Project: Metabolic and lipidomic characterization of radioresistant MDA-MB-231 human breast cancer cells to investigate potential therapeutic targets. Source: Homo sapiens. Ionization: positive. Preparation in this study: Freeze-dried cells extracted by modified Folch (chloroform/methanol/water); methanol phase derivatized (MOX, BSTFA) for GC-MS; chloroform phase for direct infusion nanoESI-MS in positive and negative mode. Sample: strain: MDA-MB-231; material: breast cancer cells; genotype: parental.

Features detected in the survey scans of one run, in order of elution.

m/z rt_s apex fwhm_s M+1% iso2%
719.8 14 2.3e4 2 - -
809.7 14 2.2e4 11 - -
585.5 14 1.9e4 2 - -
1028.6 14 1.8e4 2 - -
774.5 14 1.8e4 4 - -
840.5 14 1.7e4 4 65 -
768.7 14 2.5e4 1 76 -
686.1 14 2.4e4 8 - -
707.5 14 2.4e4 2 - -
508.8 14 2.1e4 1 - -
795.8 14 2.1e4 6 - -
747.4 15 2.6e4 2 - -
792.3 15 2.5e4 5 - -
577.6 15 2.4e4 15 - -
832.4 15 2.2e4 3 - -
680.1 15 1.8e4 4 - -
1038.2 15 1.8e4 9 - -
504.6 15 1.8e4 3 - -
782.8 15 2.4e4 1 - -
776.4 15 2.0e4 7 - -
579.5 15 1.9e4 2 - -
806.1 15 1.9e4 5 - -
563.6 15 2.9e4 2 - -
706.5 15 2.4e4 6 62 -
832.1 15 2.2e4 6 - -
799.4 15 2.2e4 3 - -
821.1 15 2.1e4 3 - -
591.7 15 2.0e4 2 - -
796.9 15 2.0e4 3 - -
896.5 15 1.8e4 4 - -
808.3 15 1.7e4 1 - -
827.1 15 1.7e4 1 - -
762.5 15 3.1e4 4 64 -
1035.2 15 2.1e4 9 - -
1070.2 15 1.8e4 4 - -
1044.8 15 1.7e4 4 - -
718.5 15 2.9e4 7 - -
768.5 15 2.8e4 7 52 -
610.0 15 2.7e4 4 - -
606.7 15 1.9e4 4 - -
